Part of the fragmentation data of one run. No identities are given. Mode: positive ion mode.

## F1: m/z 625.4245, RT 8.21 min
381.3470[0.075], 399.3595[0.071], 409.3411[0.051], 427.3526[0.140], 428.3563[0.051], 477.9835[0.046], 540.0006[0.105], 558.0108[0.041], 622.0208[1.000], 623.0246[0.235]

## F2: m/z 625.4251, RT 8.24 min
393.9655[0.022], 413.9721[0.023], 427.3540[0.025], 477.9842[0.053], 539.9995[0.116], 558.0108[0.039], 622.0215[1.000], 622.4297[0.055], 623.0236[0.243], 623.4308[0.021]

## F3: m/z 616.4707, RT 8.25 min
217.1932[0.229], 235.2056[0.386], 251.1973[0.688], 253.2149[0.269], 269.2083[0.610], 295.2259[0.247], 455.9854[0.353], 477.9845[0.404], 540.0005[1.000], 558.0117[0.427]

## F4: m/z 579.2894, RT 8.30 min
149.0239[0.129], 153.0171[0.193], 167.0322[0.090], 197.0051[0.226], 273.0359[0.390], 274.0397[0.076], 301.0316[1.000], 302.0341[0.132], 319.0432[0.206], 577.3996[0.232]

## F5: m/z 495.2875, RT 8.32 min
203.1383[0.028], 339.2144[0.027], 339.2869[0.265], 340.2891[0.070], 341.2957[0.044], 457.3120[0.025], 493.2520[0.025], 493.3282[0.041], 495.2874[1.000]

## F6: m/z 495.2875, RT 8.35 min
157.0143[0.047], 327.1839[0.032], 339.2834[0.198], 340.2880[0.040], 449.2802[0.035], 493.2881[0.035], 493.3333[0.063], 495.2883[1.000]

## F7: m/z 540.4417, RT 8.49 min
89.0593[0.482], 121.1040[0.080], 133.0856[1.000], 134.0882[0.101], 177.1107[0.396], 229.1415[0.070], 239.1502[0.069], 327.1991[0.528], 328.2079[0.070], 507.3700[0.063]

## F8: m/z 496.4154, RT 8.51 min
89.0598[0.737], 109.0989[0.074], 133.0853[1.000], 134.0865[0.164], 177.1112[0.329], 239.1459[0.095], 283.1729[0.624], 284.1760[0.132], 493.3318[0.079], 494.5580[0.155]

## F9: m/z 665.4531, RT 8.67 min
235.2051[0.024], 253.2139[0.026], 295.2260[0.033], 335.2166[0.067], 336.2205[0.027], 353.2251[0.202], 354.2303[0.043], 622.0224[0.104], 635.4442[0.026], 665.4531[1.000]

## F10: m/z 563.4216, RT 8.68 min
147.1152[0.029], 207.0269[0.036], 310.3087[0.029], 561.3804[0.044], 563.4241[1.000]

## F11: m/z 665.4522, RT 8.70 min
235.2041[0.048], 253.2143[0.047], 295.2242[0.110], 296.2252[0.039], 335.2174[0.085], 353.2276[0.207], 354.2326[0.049], 605.4343[0.071], 622.0204[0.092], 665.4531[1.000]

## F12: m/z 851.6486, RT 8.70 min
184.0722[0.025], 235.2044[0.023], 253.2142[0.020], 487.4097[0.021], 488.4139[0.035], 505.4191[0.020], 506.4252[0.034], 524.4326[0.024], 563.4206[0.032], 851.6489[1.000]

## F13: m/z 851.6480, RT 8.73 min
184.0728[0.041], 235.2066[0.027], 253.2129[0.030], 488.4118[0.038], 505.4217[0.025], 506.4242[0.035], 507.4269[0.025], 563.4275[0.048], 581.4329[0.030], 851.6466[1.000]

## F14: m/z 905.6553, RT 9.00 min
113.0959[0.119], 137.0954[1.000], 138.0991[0.106], 323.2341[0.160], 324.2380[0.048], 341.2456[0.112], 435.3221[0.088], 453.3331[0.662], 454.3365[0.240], 455.3373[0.048]

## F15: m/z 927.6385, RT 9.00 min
137.0946[0.023], 453.3299[0.026], 475.3145[1.000], 476.3176[0.328], 477.3217[0.056], 493.3243[0.127], 494.3275[0.037]

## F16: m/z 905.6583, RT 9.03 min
113.0961[0.144], 137.0956[1.000], 138.0992[0.112], 267.2086[0.051], 323.2334[0.144], 324.2375[0.044], 341.2447[0.147], 435.3239[0.112], 453.3319[0.648], 454.3360[0.228]

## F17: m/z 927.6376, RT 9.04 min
153.0156[0.046], 453.3347[0.023], 455.3465[0.020], 475.3134[1.000], 476.3175[0.379], 477.3202[0.049], 493.3242[0.152], 494.3261[0.056], 495.3335[0.023], 516.3416[0.022]

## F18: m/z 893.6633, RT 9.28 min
235.2044[0.064], 253.2168[0.035], 485.3928[0.044], 488.4112[0.037], 503.4041[0.043], 505.4212[0.047], 506.4217[0.035], 548.4357[0.034], 605.4313[0.038], 893.6620[1.000]

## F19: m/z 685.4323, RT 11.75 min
685.4302[1.000]

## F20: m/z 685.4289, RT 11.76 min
609.3964[0.015], 685.4316[1.000]

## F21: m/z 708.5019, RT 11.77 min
495.2619[0.847], 496.2626[0.170], 551.3245[0.934], 552.3276[0.306], 553.3334[0.097], 607.3900[1.000], 608.3905[0.487], 663.4503[0.906], 664.4510[0.532], 665.4564[0.090]

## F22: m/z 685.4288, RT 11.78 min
609.3956[0.012], 665.4642[0.010], 683.4302[0.009], 685.4306[1.000]

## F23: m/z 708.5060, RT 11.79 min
495.2644[0.942], 496.2686[0.240], 551.3229[1.000], 552.3272[0.337], 607.3883[0.986], 608.3881[0.428], 609.3964[0.137], 663.4488[0.859], 664.4542[0.490], 665.4595[0.121]

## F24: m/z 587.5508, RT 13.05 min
587.3912[0.020], 587.4413[0.022], 587.5499[1.000]

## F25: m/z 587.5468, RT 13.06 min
587.4343[0.019], 587.5486[1.000]

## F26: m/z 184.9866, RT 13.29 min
97.9694[1.000], 113.9642[0.775], 115.9803[0.198], 116.9724[0.788], 117.9805[0.167], 118.9431[0.410], 118.9682[0.200], 126.9682[0.236], 131.9742[0.291], 136.9546[0.183]

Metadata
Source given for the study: food metagenome
MS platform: maXis
Preparation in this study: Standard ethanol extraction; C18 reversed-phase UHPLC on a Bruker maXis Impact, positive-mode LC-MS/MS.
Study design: Untargeted metabolomics of diverse complex food samples, including condiments, sauces, spices and sweeteners, extracted with ethanol. The study is a survey of food chemistry with no designed group comparison.
Extract: ethanol
Material: sumac
Method: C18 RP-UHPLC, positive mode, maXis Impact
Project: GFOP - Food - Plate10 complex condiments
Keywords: Global FoodOmics, GFOP, food, complex, condiment, metabolome
